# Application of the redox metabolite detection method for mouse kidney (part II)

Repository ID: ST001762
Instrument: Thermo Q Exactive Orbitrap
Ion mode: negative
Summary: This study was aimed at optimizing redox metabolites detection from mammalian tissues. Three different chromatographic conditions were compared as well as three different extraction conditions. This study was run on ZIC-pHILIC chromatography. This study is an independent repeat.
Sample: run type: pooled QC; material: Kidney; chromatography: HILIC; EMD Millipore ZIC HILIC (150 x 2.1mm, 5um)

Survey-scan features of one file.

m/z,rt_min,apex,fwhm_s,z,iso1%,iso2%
632.175,7.33,1.0e5,19,-,-,-
394.146,7.33,7.8e4,15,-,-,-
257.982,7.35,4.1e5,3,-,-,-
305.032,7.35,2.0e5,16,1,5,-
219.032,7.36,8.1e5,16,1,9,-
179.056,7.36,3.3e5,25,-,-,-
134.047,7.36,2.1e5,19,-,-,-
218.035,7.36,1.9e5,13,-,-,-
342.561,7.36,1.2e5,10,2,27,-
432.085,7.36,1.1e5,9,-,-,-
373.530,7.36,9.1e4,8,-,-,-
684.130,7.36,7.9e4,15,-,-,-
145.014,7.38,5.0e5,7,-,-,-
254.698,7.38,3.5e5,15,-,-,-
393.154,7.38,3.3e5,13,1,10,-
227.045,7.38,1.4e5,15,-,-,-
458.903,7.38,1.4e5,51,-,-,-
442.557,7.38,1.4e5,13,-,-,-
381.032,7.38,1.2e5,34,-,-,-
286.970,7.38,1.2e5,15,-,-,-
279.036,7.38,9.1e4,7,-,-,-
131.035,7.38,8.3e4,46,-,-,-
302.136,7.41,5.1e5,18,1,13,-
297.047,7.41,2.9e5,23,-,-,-
120.070,7.41,2.0e5,15,-,-,-
149.046,7.41,1.6e5,19,-,-,-
398.058,7.41,1.3e5,24,-,-,-
118.015,7.41,9.5e4,33,-,-,-
188.939,7.41,8.6e4,21,-,-,-
330.047,7.43,3.5e5,24,-,-,-
195.571,7.43,3.4e5,18,-,-,-
341.975,7.43,2.9e5,19,-,-,-
131.046,7.43,2.0e5,19,-,-,-
151.997,7.43,1.9e5,7,-,-,-
277.527,7.43,1.9e5,9,-,-,-
265.074,7.43,1.6e5,12,-,-,-
357.069,7.43,1.5e5,10,1,17,-
184.961,7.43,1.2e5,24,-,-,-
115.059,7.43,1.1e5,16,-,-,-
171.066,7.43,9.4e4,101,-,-,-
586.097,7.45,2.7e5,13,1,29,-
292.544,7.45,2.3e5,10,-,-,-
233.030,7.45,1.9e5,19,-,-,-
275.002,7.45,8.5e4,18,-,-,-
284.072,7.47,9.1e4,15,-,-,-
261.062,7.48,6.4e5,33,1,12,-
181.070,7.48,3.7e5,16,-,-,-
88.040,7.48,3.2e5,18,-,-,-
218.031,7.48,2.4e5,53,-,-,-
177.092,7.48,2.3e5,126,-,-,-
177.033,7.48,1.8e5,15,-,-,-
351.075,7.48,1.5e5,16,1,21,-
576.051,7.48,1.4e5,12,1,19,-
390.982,7.48,9.1e4,9,-,-,-
267.109,7.48,9.0e4,15,-,-,-
303.036,7.48,8.3e4,15,-,-,-
189.052,7.48,7.9e4,40,-,-,-
94.993,7.48,7.9e4,68,-,-,-
162.041,7.50,3.0e5,28,-,-,-
187.109,7.50,2.9e5,16,-,-,-
556.064,7.50,2.3e5,13,1,37,-
300.040,7.50,1.9e5,27,-,-,-
157.087,7.50,1.8e5,28,-,-,-
323.102,7.50,1.6e5,13,-,-,-
204.030,7.50,1.2e5,13,-,-,-
393.073,7.50,8.8e4,22,1,35,-
283.069,7.53,8.7e5,15,-,-,-
151.061,7.53,8.3e5,19,1,6,-
151.997,7.53,3.1e5,6,-,-,-
382.063,7.53,2.9e5,15,1,16,-
202.049,7.53,2.0e5,19,-,-,-
403.061,7.53,1.7e5,15,-,-,-
127.999,7.53,1.5e5,47,-,-,-
364.053,7.53,1.3e5,19,1,9,-
273.029,7.53,1.0e5,13,-,-,-
171.030,7.53,9.0e4,34,-,-,-
191.989,7.53,7.9e4,12,-,-,-
103.004,7.58,6.3e5,6,-,-,-
169.850,7.58,1.5e5,12,-,-,-
167.852,7.58,1.3e5,10,-,-,-
339.835,7.58,1.2e5,13,-,-,-
283.953,7.60,2.0e5,13,-,-,-
281.956,7.60,2.3e5,12,-,-,-
300.009,7.60,1.4e5,14,-,-,-
185.082,7.60,1.1e5,22,-,-,-
347.135,7.60,9.3e4,15,1,8,-
141.092,7.60,9.2e4,18,-,-,-
159.066,7.60,9.2e4,19,-,-,-
252.935,7.60,9.2e4,10,-,-,-
386.035,7.60,8.2e4,10,-,-,-
254.933,7.62,8.6e4,13,-,-,-
395.995,7.63,4.9e5,22,-,-,-
80.917,7.63,3.4e5,22,-,-,-
341.833,7.63,1.8e5,13,-,-,-
302.007,7.63,1.4e5,15,-,-,-
325.998,7.63,1.2e5,19,-,-,-
271.960,7.63,1.1e5,12,-,-,-
400.155,7.63,1.0e5,12,-,-,-
124.988,7.63,9.7e4,43,-,-,-
144.030,7.63,8.6e4,30,-,-,-
226.939,7.63,7.8e4,10,-,-,-
88.004,7.65,7.6e5,25,-,-,-
257.982,7.65,3.6e5,3,-,-,-
78.919,7.65,3.4e5,12,-,-,-
269.962,7.65,1.4e5,12,-,-,-
289.104,7.65,1.4e5,12,-,-,-
271.949,7.65,1.2e5,15,-,-,-
142.917,7.65,1.2e5,16,-,-,-
201.041,7.65,8.3e4,16,-,-,-
323.079,7.68,1.4e5,9,-,-,-
295.885,7.68,1.4e5,13,-,-,-
297.883,7.68,1.3e5,11,-,-,-
144.111,7.68,9.2e4,113,-,-,-
132.030,7.68,8.1e4,24,-,-,-
453.939,7.70,7.9e4,8,-,-,-
191.039,7.70,3.1e5,30,-,-,-
284.025,7.70,2.1e5,29,-,-,-
287.052,7.70,2.0e5,15,-,-,-
140.919,7.70,1.0e5,19,-,-,-
175.073,7.70,9.7e4,24,-,-,-
336.990,7.70,8.7e4,15,-,-,-
224.941,7.70,8.2e4,11,-,-,-
76.970,7.73,5.9e5,85,-,-,-
142.999,7.73,5.1e5,40,-,-,-
135.971,7.73,4.9e5,78,-,-,-
78.919,7.73,3.5e5,7,-,-,-
175.061,7.73,2.6e5,13,-,-,-
141.067,7.73,2.5e5,16,-,-,-
159.078,7.73,1.6e5,16,-,-,-
344.976,7.73,1.5e5,12,-,-,-
217.120,7.73,1.5e5,13,-,-,-
362.054,7.73,1.5e5,9,-,-,-
182.028,7.73,1.3e5,24,-,-,-
178.815,7.73,1.2e5,15,-,-,-
378.049,7.73,9.7e4,6,-,-,-
377.034,7.73,8.8e4,12,-,-,-
376.008,7.75,7.2e5,32,1,17,-
359.049,7.75,5.2e5,16,1,17,7
277.087,7.75,3.8e5,12,1,16,-
133.014,7.75,3.0e5,80,-,-,-
366.062,7.75,2.2e5,19,-,-,-
345.027,7.75,1.9e5,12,1,19,-
362.987,7.75,1.8e5,12,-,-,-
359.024,7.75,1.5e5,9,1,27,-
560.028,7.75,9.8e4,12,-,-,-
370.064,7.75,9.3e4,6,-,-,-
354.068,7.75,8.2e4,22,-,-,-
111.020,7.75,8.0e4,16,-,-,-
363.038,7.78,5.6e5,15,1,12,-
96.978,7.78,3.1e5,60,-,-,-
261.150,7.78,1.4e5,114,-,-,-
125.900,7.78,1.3e5,4,-,-,-
376.018,7.78,1.3e5,19,-,-,-
240.051,7.78,9.8e4,16,-,-,-
542.041,7.80,8.6e4,10,-,-,-
349.039,7.80,7.2e5,13,1,16,-
384.116,7.80,4.9e5,18,-,-,-
163.018,7.80,4.7e5,12,-,-,-
266.999,7.80,4.5e5,15,-,-,-
265.011,7.80,3.0e5,30,-,-,-
116.035,7.80,1.8e5,24,-,-,-
373.063,7.80,1.7e5,18,-,-,-
362.042,7.80,1.5e5,14,-,-,-
381.049,7.80,1.2e5,14,-,-,-
266.002,7.80,1.1e5,13,-,-,-
377.059,7.80,1.1e5,18,-,-,-
258.056,7.80,1.1e5,12,-,-,-
246.110,7.80,9.5e4,12,-,-,-
250.038,7.80,8.6e4,13,-,-,-
256.059,7.82,2.4e5,13,-,-,-
226.012,7.83,3.9e5,15,-,-,-
369.014,7.83,2.4e5,16,-,-,-
134.865,7.83,2.2e5,23,-,-,-
112.988,7.83,1.6e5,10,-,-,-
247.994,7.83,1.1e5,10,-,-,-
208.986,7.85,6.0e5,26,-,-,-
210.983,7.85,2.5e5,29,-,-,-
400.110,7.85,2.2e5,12,-,-,-
285.018,7.85,1.6e5,25,-,-,-
136.863,7.85,1.4e5,9,-,-,-
145.051,7.85,1.3e5,43,-,-,-
186.502,7.85,1.3e5,18,-,-,-
105.008,7.85,1.3e5,13,-,-,-
329.062,7.85,1.3e5,10,-,-,-
92.928,7.85,1.1e5,13,-,-,-
333.058,7.85,1.0e5,12,-,-,-
385.119,7.85,8.4e4,13,-,-,-
222.981,7.87,9.6e4,10,-,-,-
369.099,7.87,9.3e5,15,1,12,-
84.009,7.87,4.8e5,50,-,-,-
104.007,7.87,4.3e5,19,-,-,-
160.992,7.87,3.3e5,21,-,-,-
220.984,7.87,3.2e5,16,-,-,-
249.034,7.87,3.1e5,28,-,-,-
353.036,7.87,2.4e5,16,-,-,-
185.007,7.87,1.8e5,15,-,-,-
488.163,7.87,1.7e5,7,1,11,-
288.145,7.87,1.7e5,13,1,6,-
215.033,7.87,1.5e5,16,-,-,-
351.074,7.87,1.4e5,10,-,-,-
228.009,7.87,1.3e5,17,-,-,-
272.054,7.87,1.2e5,12,-,-,-
141.017,7.87,1.0e5,10,-,-,-
351.141,7.87,8.8e4,10,-,-,-
94.925,7.87,8.6e4,7,-,-,-
258.135,7.87,8.5e4,9,-,-,-
242.115,7.87,7.8e4,13,-,-,-
337.058,7.90,6.2e5,13,-,-,-
324.130,7.90,4.0e5,13,1,17,-
160.098,7.90,3.5e5,15,-,-,-
197.808,7.90,3.0e5,20,-,-,-
138.968,7.90,2.0e5,6,-,-,-
135.035,7.90,1.8e5,6,-,-,-
134.895,7.90,1.7e5,15,-,-,-
125.900,7.90,1.5e5,9,-,-,-
229.997,7.90,1.2e5,10,-,-,-
365.084,7.90,1.2e5,11,-,-,-
333.069,7.90,1.1e5,6,-,-,-
319.140,7.90,1.0e5,7,-,-,-
246.057,7.90,7.8e4,8,-,-,-
132.868,7.92,4.1e5,34,-,-,-
303.058,7.92,2.7e5,12,-,-,-
336.062,7.92,2.3e5,6,-,-,-
535.117,7.92,2.1e5,16,-,-,-
74.962,7.92,1.4e5,15,-,-,-
263.058,7.94,1.2e5,8,-,-,-
201.052,7.95,3.9e5,16,-,-,-
808.123,7.95,3.7e5,15,-,-,-
163.035,7.95,1.8e5,9,-,-,-
248.700,7.95,1.3e5,4,-,-,-
381.543,7.95,9.2e4,4,-,-,-
418.996,7.95,8.2e4,13,-,-,-
639.203,7.95,8.1e4,7,-,-,-
229.000,7.95,7.9e4,4,-,-,-
299.062,7.97,7.9e5,13,1,11,-
135.024,7.97,7.5e5,7,-,-,-
254.698,7.97,5.8e5,13,3,30,-
73.029,7.97,5.4e5,26,-,-,-
341.019,7.97,4.6e5,13,1,16,-
485.020,7.97,4.0e5,7,-,-,-
481.023,7.97,3.9e5,12,1,28,-
503.005,7.97,2.1e5,9,-,-,-
195.811,7.97,1.9e5,20,-,-,-
500.078,7.97,1.5e5,12,-,-,-
129.056,7.97,1.3e5,6,-,-,-
262.130,7.97,1.2e5,10,-,-,-
194.986,7.97,9.3e4,7,-,-,-
365.054,7.97,8.7e4,4,-,-,-
325.059,7.97,8.2e4,4,-,-,-
338.062,7.97,7.8e4,12,-,-,-
403.556,8.00,6.7e5,11,2,44,-
296.135,8.00,5.9e5,10,-,-,-
158.119,8.00,3.4e5,16,-,-,-
220.119,8.00,2.5e5,11,-,-,-
321.044,8.00,2.2e5,13,-,-,-
329.073,8.00,2.1e5,13,-,-,-
199.805,8.00,1.5e5,12,-,-,-
332.125,8.00,1.4e5,10,-,-,-
419.091,8.00,1.3e5,10,-,-,-
249.150,8.00,1.2e5,4,-,-,-
642.130,8.00,1.0e5,10,-,-,-
246.110,8.00,1.0e5,4,-,-,-
246.057,8.00,9.0e4,4,-,-,-
279.032,8.00,8.9e4,7,-,-,-
297.153,8.00,8.0e4,6,-,-,-
230.962,8.00,8.0e4,4,-,-,-
478.096,8.02,9.9e5,12,1,31,-
287.125,8.02,1.9e5,10,-,-,-
135.072,8.02,1.4e5,12,-,-,-
319.999,8.02,1.4e5,15,-,-,-
421.088,8.02,1.1e5,4,-,-,-
476.117,8.04,1.9e5,10,-,-,-
316.966,8.04,1.6e5,15,-,-,-
381.049,8.04,1.2e5,4,-,-,-
352.069,8.04,9.2e4,4,-,-,-
308.067,8.05,3.9e5,12,-,-,-
796.100,8.05,3.1e5,9,-,-,-
310.050,8.05,2.6e5,9,1,7,-
198.986,8.05,2.3e5,18,-,-,-
317.016,8.05,1.8e5,9,-,-,-
301.104,8.05,1.7e5,12,-,-,-
354.947,8.05,1.5e5,15,-,-,-
79.249,8.05,1.3e5,18,-,-,-
357.068,8.05,1.1e5,7,-,-,-
351.004,8.05,9.9e4,4,-,-,-
316.961,8.05,9.8e4,9,-,-,-
326.073,8.05,9.5e4,7,-,-,-
275.041,8.05,8.5e4,4,-,-,-
343.052,8.06,2.3e5,23,1,8,-
173.093,8.07,8.8e5,18,-,-,-
75.009,8.07,8.0e5,20,-,-,-
320.998,8.07,7.4e5,13,1,13,14
117.019,8.07,5.9e5,71,-,-,-
226.000,8.07,5.0e5,4,-,-,-
245.114,8.07,4.5e5,12,1,5,-
192.989,8.07,3.3e5,20,-,-,-
353.054,8.07,2.6e5,16,-,-,-
293.049,8.07,2.5e5,7,-,-,-
368.158,8.07,2.3e5,13,-,-,-
117.997,8.07,2.1e5,19,-,-,-
310.067,8.07,1.9e5,6,-,-,-
140.984,8.07,1.8e5,15,-,-,-
818.080,8.07,1.7e5,9,-,-,-
480.091,8.07,1.1e5,12,-,-,-
332.147,8.07,1.1e5,12,-,-,-
110.991,8.07,1.1e5,9,-,-,-
564.046,8.07,1.1e5,13,-,-,-
334.992,8.07,1.0e5,15,-,-,-
250.145,8.07,1.0e5,4,-,-,-
297.138,8.07,9.3e4,4,-,-,-
408.888,8.07,7.9e4,6,-,-,-
229.959,8.09,9.9e5,18,1,8,12
74.007,8.09,8.9e5,18,-,-,-
313.024,8.09,7.7e5,15,-,-,-
154.963,8.09,7.0e5,16,-,-,-
123.999,8.09,6.4e5,18,-,-,-
157.992,8.09,2.5e5,6,-,-,-
320.983,8.09,2.0e5,12,-,-,-
692.014,8.09,1.9e5,13,-,-,-
396.932,8.09,1.5e5,4,-,-,-
297.047,8.09,1.5e5,10,-,-,-
99.045,8.09,1.1e5,10,-,-,-
461.014,8.09,9.9e4,10,-,-,-
345.068,8.09,9.7e4,7,-,-,-
70.557,8.09,9.3e4,7,-,-,-
229.000,8.09,8.3e4,4,-,-,-
656.973,8.12,7.4e5,11,-,-,-
114.476,8.12,2.9e5,16,-,-,-
182.010,8.12,2.6e5,20,-,-,-
186.957,8.12,2.6e5,12,-,-,-
311.062,8.12,2.1e5,12,-,-,-
213.982,8.12,2.0e5,44,-,-,-
340.969,8.12,1.8e5,4,-,-,-
389.066,8.12,1.3e5,4,-,-,-
531.000,8.12,1.3e5,6,-,-,-
235.170,8.12,1.3e5,4,-,-,-
259.130,8.12,1.2e5,11,-,-,-
346.056,8.12,9.4e4,3,-,-,-
342.151,8.12,8.5e4,4,-,-,-
410.883,8.12,8.4e4,4,-,-,-
566.040,8.12,8.4e4,4,-,-,-
138.968,8.14,6.4e5,19,-,-,-
509.018,8.14,5.2e5,13,1,24,4
239.004,8.14,4.4e5,19,-,-,-
315.057,8.14,4.1e5,21,1,18,-
157.012,8.14,3.6e5,16,-,-,-
145.020,8.14,3.5e5,10,-,-,-
108.004,8.14,3.5e5,20,-,-,-
108.992,8.14,2.3e5,13,-,-,-
678.956,8.14,2.2e5,13,1,40,-
463.012,8.14,2.1e5,16,-,-,-
658.969,8.14,1.7e5,11,-,-,-
372.911,8.14,1.7e5,7,-,-,-
391.001,8.14,1.4e5,13,-,-,-
357.031,8.14,9.9e4,4,-,-,-
374.906,8.14,8.9e4,4,-,-,-
322.994,8.14,8.6e4,4,-,-,-
563.043,8.16,5.5e5,10,-,-,-
475.010,8.16,1.8e5,15,-,-,-
341.147,8.17,4.7e5,16,-,-,-
126.968,8.17,3.0e5,16,-,-,-
657.976,8.17,2.3e5,11,-,-,-
138.020,8.17,1.8e5,74,-,-,-
372.949,8.17,1.4e5,4,-,-,-
322.046,8.17,8.8e4,4,-,-,-
447.018,8.19,8.3e5,3,-,-,-
157.037,8.19,8.1e5,21,-,-,-
363.038,8.19,7.5e5,3,-,-,-
214.997,8.19,5.6e5,19,-,-,-
175.025,8.19,5.3e5,6,-,-,-
289.038,8.19,5.1e5,16,1,12,-
182.988,8.19,5.0e5,18,-,-,-
317.006,8.19,3.3e5,4,-,-,-
135.037,8.19,3.2e5,16,-,-,-
352.069,8.19,3.1e5,4,-,-,-
169.992,8.19,2.9e5,4,-,-,-
362.042,8.19,2.6e5,6,-,-,-
323.043,8.19,2.6e5,9,-,-,-
334.059,8.19,2.4e5,9,1,25,-
228.951,8.19,2.1e5,18,-,-,-
80.965,8.19,1.9e5,179,-,-,-
337.059,8.19,1.7e5,6,-,-,-
351.074,8.19,1.5e5,4,-,-,-
238.007,8.19,1.4e5,11,-,-,-
316.068,8.19,1.4e5,6,3,34,-
282.252,8.19,1.3e5,6,-,-,-
462.005,8.19,1.3e5,16,-,-,-
288.041,8.19,1.3e5,12,-,-,-
305.033,8.19,1.1e5,4,-,-,-
458.034,8.19,1.1e5,16,1,9,-
386.140,8.19,1.1e5,9,-,-,-
229.997,8.19,1.1e5,6,-,-,-
339.200,8.19,1.0e5,9,-,-,-
303.034,8.19,9.8e4,7,-,-,-
137.941,8.19,8.9e4,10,-,-,-
266.999,8.19,8.8e4,4,-,-,-
350.054,8.19,8.4e4,6,-,-,-
391.066,8.19,8.4e4,10,-,-,-
391.033,8.19,8.0e4,8,-,-,-
286.038,8.22,3.2e5,12,-,-,-
